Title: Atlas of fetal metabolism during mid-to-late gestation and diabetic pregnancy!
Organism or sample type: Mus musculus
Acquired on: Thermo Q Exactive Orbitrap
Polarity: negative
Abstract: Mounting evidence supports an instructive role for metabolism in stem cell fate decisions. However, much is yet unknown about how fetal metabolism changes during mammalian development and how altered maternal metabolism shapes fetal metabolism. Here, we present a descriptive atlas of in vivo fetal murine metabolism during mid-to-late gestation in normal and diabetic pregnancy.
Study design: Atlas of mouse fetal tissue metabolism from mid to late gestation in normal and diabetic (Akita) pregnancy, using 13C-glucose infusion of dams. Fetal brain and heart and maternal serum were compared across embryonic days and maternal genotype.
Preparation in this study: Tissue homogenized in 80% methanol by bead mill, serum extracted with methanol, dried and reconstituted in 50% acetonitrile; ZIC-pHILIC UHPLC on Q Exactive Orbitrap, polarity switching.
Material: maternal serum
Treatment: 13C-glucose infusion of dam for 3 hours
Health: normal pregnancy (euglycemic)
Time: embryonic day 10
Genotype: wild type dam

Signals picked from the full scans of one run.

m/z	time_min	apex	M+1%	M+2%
312.119	6.16	5.2e4	-	-
114.018	6.16	3.3e4	-	-
251.066	6.16	2.1e4	-	-
94.982	6.16	1.9e4	-	-
276.053	6.16	1.3e4	-	-
122.023	6.16	1.1e4	-	-
229.047	6.21	1.9e5	9	-
252.108	6.21	1.8e5	-	-
362.076	6.21	1.0e5	-	-
341.170	6.21	9.4e4	-	-
159.076	6.21	8.8e4	-	-
215.091	6.21	8.0e4	-	-
230.102	6.21	7.8e4	-	-
132.029	6.21	7.7e4	-	-
339.191	6.21	5.9e4	-	-
173.956	6.21	4.7e4	-	-
180.534	6.21	4.6e4	-	-
363.152	6.21	3.2e4	-	-
361.173	6.21	3.1e4	-	-
220.081	6.21	2.6e4	-	-
233.065	6.21	2.3e4	-	-
141.065	6.21	2.1e4	-	-
226.107	6.21	2.0e4	-	-
325.014	6.21	1.9e4	-	-
258.097	6.21	1.8e4	-	-
310.128	6.21	1.7e4	-	-
158.117	6.26	1.5e5	-	-
120.065	6.26	1.2e5	-	-
217.081	6.26	1.1e5	-	-
139.042	6.26	1.1e5	-	-
205.070	6.26	9.9e4	-	-
166.021	6.26	3.7e4	-	-
137.985	6.26	3.2e4	-	-
244.118	6.26	2.4e4	-	-
174.076	6.26	2.1e4	-	-
203.102	6.26	1.8e4	-	-
160.948	6.26	1.7e4	-	-
169.086	6.26	1.5e4	-	-
101.023	6.31	5.0e5	5	-
172.956	6.31	4.6e5	-	-
189.087	6.31	3.2e5	7	-
164.037	6.31	2.7e5	-	-
220.118	6.31	2.5e5	9	-
99.044	6.31	1.2e5	-	-
138.038	6.31	9.5e4	-	-
182.956	6.31	8.9e4	-	-
96.976	6.31	8.8e4	-	-
182.955	6.31	8.5e4	-	-
141.015	6.31	6.9e4	-	-
338.002	6.31	5.8e4	-	-
193.070	6.31	5.4e4	-	-
290.087	6.31	5.1e4	-	-
185.005	6.31	4.6e4	-	-
327.158	6.31	4.3e4	-	-
171.076	6.31	4.3e4	-	-
175.060	6.31	4.3e4	-	-
304.100	6.31	3.8e4	-	-
184.952	6.31	2.9e4	-	-
201.123	6.31	2.9e4	-	-
224.998	6.31	2.8e4	-	-
343.062	6.31	2.6e4	-	-
290.065	6.31	2.5e4	-	-
166.016	6.31	2.2e4	-	-
139.036	6.31	2.2e4	-	-
160.096	6.31	2.2e4	-	-
83.012	6.31	2.0e4	-	-
325.183	6.31	1.7e4	-	-
306.994	6.31	1.6e4	-	-
347.057	6.37	1.5e5	-	-
76.968	6.37	1.3e5	-	-
245.113	6.37	6.7e4	-	-
224.055	6.37	5.9e4	-	-
211.068	6.37	3.6e4	-	-
384.179	6.37	3.1e4	-	-
231.086	6.37	2.1e4	-	-
94.982	6.37	1.8e4	-	-
132.065	6.37	1.7e4	-	-
287.051	6.42	1.7e5	17	-
195.073	6.42	1.1e5	-	-
246.004	6.42	8.1e4	-	-
320.009	6.42	3.8e4	-	-
168.026	6.42	3.5e4	-	-
177.075	6.42	2.9e4	-	-
234.004	6.42	2.6e4	-	-
273.016	6.42	2.1e4	-	-
235.066	6.42	2.0e4	-	-
262.122	6.42	1.8e4	-	-
290.028	6.42	1.8e4	-	-
204.912	6.42	1.6e4	-	-
141.090	6.42	1.3e4	-	-
163.023	6.48	3.7e5	-	-
102.054	6.48	2.3e5	-	-
334.990	6.48	9.1e4	-	-
308.994	6.48	8.8e4	-	-
103.002	6.48	7.5e4	-	-
122.966	6.48	6.9e4	-	-
173.081	6.48	6.8e4	-	-
314.073	6.48	4.3e4	-	-
188.938	6.48	3.9e4	-	-
298.912	6.48	3.8e4	-	-
184.987	6.48	3.6e4	-	-
340.984	6.48	3.1e4	-	-
333.994	6.48	2.5e4	-	-
255.043	6.48	2.3e4	-	-
140.976	6.48	2.3e4	-	-
359.097	6.48	2.0e4	-	-
184.968	6.48	1.8e4	-	-
166.012	6.48	1.6e4	-	-
328.924	6.48	1.6e4	-	-
303.057	6.53	4.5e5	11	-
304.009	6.53	1.9e5	-	-
189.001	6.53	1.1e5	-	-
316.979	6.53	6.5e4	-	-
331.052	6.53	5.7e4	-	-
359.046	6.53	4.7e4	-	-
191.055	6.53	4.6e4	-	-
228.086	6.53	4.4e4	-	-
378.107	6.53	4.2e4	-	-
207.050	6.53	2.8e4	-	-
312.004	6.53	1.9e4	-	-
451.050	6.53	1.8e4	-	-
315.983	6.53	1.6e4	-	-
245.042	6.58	2.0e5	-	-
197.021	6.58	1.9e5	-	-
134.986	6.58	5.9e4	-	-
166.961	6.58	5.6e4	-	-
333.067	6.58	4.1e4	-	-
182.930	6.58	3.6e4	-	-
211.000	6.58	3.6e4	-	-
246.960	6.58	3.3e4	-	-
316.002	6.58	3.1e4	-	-
154.016	6.58	3.0e4	-	-
318.000	6.58	2.9e4	-	-
184.953	6.58	2.6e4	-	-
318.014	6.58	2.0e4	-	-
197.806	6.64	4.7e5	-	-
214.782	6.64	4.5e5	-	-
142.916	6.64	3.7e5	-	-
140.918	6.64	3.7e5	-	-
205.036	6.64	3.0e5	-	-
216.953	6.64	2.9e5	-	-
214.955	6.64	2.9e5	-	-
260.729	6.64	2.5e5	-	-
149.044	6.64	2.5e5	-	-
199.803	6.64	2.3e5	-	-
258.732	6.64	2.0e5	-	-
218.777	6.64	1.9e5	-	-
262.727	6.64	1.5e5	-	-
332.858	6.64	1.3e5	-	-
330.860	6.64	1.1e5	-	-
279.052	6.64	8.8e4	-	-
167.042	6.64	8.6e4	-	-
135.046	6.64	8.4e4	-	-
402.779	6.64	8.1e4	-	-
305.043	6.64	6.6e4	-	-
404.776	6.64	6.2e4	-	-
400.778	6.64	5.3e4	-	-
135.010	6.64	4.7e4	-	-
216.779	6.69	4.1e5	-	-
411.081	6.69	3.4e5	12	-
212.784	6.69	2.3e5	-	-
168.017	6.69	1.4e5	-	-
253.882	6.69	9.8e4	-	-
255.880	6.69	8.7e4	-	-
176.903	6.69	8.5e4	-	-
201.075	6.69	6.5e4	-	-
256.878	6.69	6.1e4	-	-
220.775	6.69	5.9e4	-	-
133.013	6.69	4.2e4	-	-
205.538	6.69	3.7e4	-	-
433.062	6.69	3.7e4	-	-
124.013	6.69	3.5e4	-	-
362.044	6.69	2.8e4	-	-
262.994	6.75	2.8e5	-	-
239.002	6.75	2.5e5	-	-
260.997	6.75	2.5e5	-	-
376.864	6.75	1.4e5	-	-
374.867	6.75	1.3e5	-	-
160.841	6.75	1.2e5	-	-
202.996	6.75	1.2e5	-	-
130.956	6.75	1.1e5	-	-
239.114	6.75	1.1e5	-	-
267.991	6.75	1.0e5	-	-
269.014	6.75	9.1e4	-	-
282.118	6.75	9.1e4	-	-
224.001	6.75	7.1e4	-	-
98.953	6.75	6.9e4	-	-
358.854	6.75	6.7e4	-	-
356.856	6.75	6.5e4	-	-
732.060	6.75	6.4e4	-	-
167.076	6.75	6.2e4	-	-
196.073	6.75	4.9e4	-	-
357.829	6.75	4.6e4	-	-
178.070	6.75	4.5e4	-	-
320.091	6.75	4.4e4	-	-
182.823	6.80	4.4e5	-	-
286.911	6.80	4.2e5	-	-
189.087	6.80	4.2e5	-	-
209.933	6.80	3.1e5	-	-
686.112	6.80	2.9e5	38	61
180.825	6.80	2.3e5	-	-
140.871	6.80	2.0e5	-	-
290.005	6.80	1.9e5	-	-
292.003	6.80	1.9e5	-	-
288.908	6.80	1.8e5	-	-
184.821	6.80	1.8e5	-	-
311.911	6.80	1.5e5	-	-
285.044	6.80	1.5e5	-	-
258.920	6.80	1.3e5	-	-
181.070	6.80	1.3e5	-	-
165.836	6.80	1.0e5	-	-
174.945	6.80	9.6e4	-	-
176.894	6.80	8.4e4	-	-
261.108	6.80	7.8e4	-	-
212.927	6.80	7.5e4	-	-
336.897	6.80	7.3e4	-	-
188.091	6.80	7.1e4	-	-
217.082	6.80	6.1e4	-	-
220.057	6.80	6.1e4	-	-
132.953	6.80	5.2e4	-	-
347.963	6.80	5.1e4	-	-
406.900	6.80	4.6e4	-	-
648.140	6.80	4.4e4	-	-
80.923	6.80	3.6e4	-	-
78.925	6.80	3.2e4	-	-
280.102	6.85	3.1e5	28	-
96.957	6.85	2.9e5	-	-
223.067	6.85	2.9e5	-	-
252.940	6.85	2.6e5	-	-
365.118	6.85	2.5e5	-	-
96.993	6.85	2.4e5	-	-
289.061	6.85	2.3e5	-	-
329.921	6.85	2.0e5	-	-
198.953	6.85	1.9e5	-	-
132.945	6.85	1.7e5	-	-
286.123	6.85	1.5e5	-	-
361.005	6.85	1.5e5	-	-
250.092	6.85	1.4e5	-	-
335.980	6.85	1.4e5	-	-
157.087	6.85	1.3e5	-	-
96.920	6.85	1.3e5	-	-
309.019	6.85	1.3e5	-	-
232.923	6.85	1.2e5	-	-
211.930	6.85	1.2e5	-	-
157.042	6.85	1.2e5	-	-
225.064	6.85	1.2e5	-	-
254.937	6.85	1.1e5	-	-
196.832	6.85	1.1e5	-	-
364.952	6.85	1.0e5	-	-
362.954	6.85	1.0e5	-	-
276.930	6.85	1.0e5	-	-
132.065	6.85	9.6e4	-	-
163.839	6.85	9.5e4	-	-
98.991	6.85	8.8e4	-	-
96.955	6.85	8.7e4	-	-
130.888	6.85	8.5e4	-	-
156.982	6.85	8.3e4	-	-
289.994	6.85	7.5e4	-	-
96.981	6.85	7.4e4	-	-
349.961	6.85	7.4e4	-	-
194.835	6.85	6.2e4	-	-
287.910	6.85	5.7e4	-	-
361.973	6.85	5.1e4	-	-
152.850	6.85	3.9e4	-	-
98.938	6.85	3.4e4	-	-
78.910	6.85	3.4e4	-	-
158.032	6.90	2.7e5	-	-
152.882	6.90	2.3e5	-	-
314.880	6.90	2.3e5	-	-
218.939	6.90	2.1e5	-	-
150.885	6.90	2.0e5	-	-
196.063	6.90	2.0e5	-	-
154.026	6.90	1.9e5	-	-
72.942	6.90	1.7e5	-	-
176.008	6.90	1.7e5	-	-
312.883	6.90	1.6e5	-	-
318.008	6.90	1.6e5	-	-
282.032	6.90	1.5e5	-	-
326.063	6.90	1.4e5	-	-
220.936	6.90	1.4e5	-	-
176.825	6.90	1.4e5	-	-
351.056	6.90	1.3e5	-	-
289.049	6.90	1.3e5	-	-
215.054	6.90	1.2e5	-	-
98.955	6.90	1.2e5	-	-
273.100	6.90	1.2e5	-	-
304.015	6.90	1.2e5	-	-
313.879	6.90	1.2e5	-	-
344.074	6.90	1.1e5	-	-
108.900	6.90	1.1e5	-	-
140.008	6.90	1.0e5	-	-
110.897	6.90	1.0e5	-	-
310.880	6.90	9.9e4	-	-
241.028	6.90	9.6e4	-	-
70.944	6.90	9.5e4	-	-
290.087	6.90	9.4e4	-	-
311.882	6.90	8.8e4	-	-
72.007	6.90	8.2e4	-	-
210.841	6.90	8.2e4	-	-
291.082	6.90	7.5e4	-	-
316.876	6.90	7.3e4	-	-
100.969	6.90	6.7e4	-	-
286.038	6.90	6.4e4	-	-
353.053	6.90	6.1e4	-	-
154.879	6.90	6.1e4	-	-
315.876	6.90	5.7e4	-	-
198.830	6.90	5.2e4	-	-
363.970	6.90	5.1e4	-	-
216.086	6.90	5.0e4	-	-
275.097	6.90	4.2e4	-	-
203.102	6.90	4.1e4	-	-
274.950	6.90	4.0e4	-	-
233.077	6.95	4.4e5	-	-
174.827	6.95	4.2e5	-	-
215.116	6.95	3.1e5	-	-
96.979	6.95	2.9e5	-	-
133.050	6.95	2.8e5	-	-
299.023	6.95	2.7e5	-	-
96.943	6.95	2.4e5	-	-
96.965	6.95	1.8e5	-	-
96.971	6.95	1.8e5	-	-
325.025	6.95	1.8e5	-	-
217.018	6.95	1.6e5	-	-
275.053	6.95	1.4e5	-	-
96.971	6.95	1.3e5	-	-
306.011	6.95	1.3e5	-	-
358.830	6.95	1.2e5	-	-
288.119	6.95	9.1e4	-	-
209.029	6.95	9.0e4	-	-
156.984	6.95	8.8e4	-	-
327.021	6.95	8.5e4	-	-
298.112	6.95	7.7e4	-	-
310.926	6.95	7.2e4	-	-
142.049	6.95	7.0e4	-	-
185.055	6.95	6.9e4	-	-
189.075	6.95	6.5e4	-	-
348.086	6.95	6.4e4	-	-
356.831	6.95	6.3e4	-	-
308.929	6.95	6.2e4	-	-
269.074	6.95	5.2e4	-	-
181.027	6.95	5.0e4	-	-
96.964	6.95	4.8e4	-	-
175.827	6.95	3.2e4	-	-
261.991	7.00	5.7e5	-	-
263.989	7.00	5.4e5	23	-
176.055	7.00	3.3e5	-	-
263.998	7.00	2.0e5	-	-
96.942	7.00	2.0e5	-	-
265.996	7.00	1.8e5	-	-
159.076	7.00	1.4e5	-	-
102.018	7.00	7.1e4	-	-
154.927	7.00	5.9e4	-	-
277.049	7.00	5.2e4	-	-
360.826	7.00	4.8e4	-	-
403.052	7.05	2.2e5	-	-
233.987	7.05	2.0e5	-	-
115.002	7.05	1.8e5	-	-
220.963	7.05	1.8e5	-	-
235.985	7.05	1.5e5	-	-
161.007	7.05	1.2e5	-	-
225.053	7.05	1.2e5	-	-
72.991	7.05	1.0e5	-	-
159.065	7.05	7.2e4	-	-
214.016	7.05	5.8e4	-	-
323.077	7.05	4.5e4	-	-
199.804	7.10	5.4e5	-	-
389.118	7.10	4.9e5	21	-
190.031	7.10	4.9e5	14	-
384.101	7.10	4.6e5	-	-
385.104	7.10	3.6e5	-	-
386.108	7.10	2.9e5	-	-
382.102	7.10	2.8e5	-	-
212.019	7.10	1.9e5	-	-
375.113	7.10	1.8e5	-	-
162.837	7.10	1.7e5	-	-
221.136	7.10	1.7e5	-	-
387.111	7.10	1.6e5	-	-
190.037	7.10	1.6e5	-	-
195.120	7.10	1.3e5	-	-
216.117	7.10	1.0e5	-	-
134.893	7.10	9.9e4	-	-
388.123	7.10	9.7e4	-	-
381.133	7.10	9.6e4	-	-
154.040	7.10	9.4e4	-	-
376.116	7.10	9.0e4	-	-
233.029	7.10	8.0e4	-	-
378.122	7.10	7.5e4	-	-
223.135	7.10	5.5e4	-	-
197.021	7.10	4.6e4	-	-
215.042	7.15	5.4e5	-	-
215.040	7.15	4.7e5	-	-
292.071	7.15	2.8e5	-	-
91.029	7.15	2.7e5	-	-
309.006	7.15	2.4e5	-	-
221.060	7.15	2.3e5	-	-
311.003	7.15	1.6e5	-	-
353.087	7.15	1.3e5	-	-
242.079	7.15	1.2e5	-	-
171.040	7.15	1.2e5	-	-
195.123	7.15	1.1e5	-	-
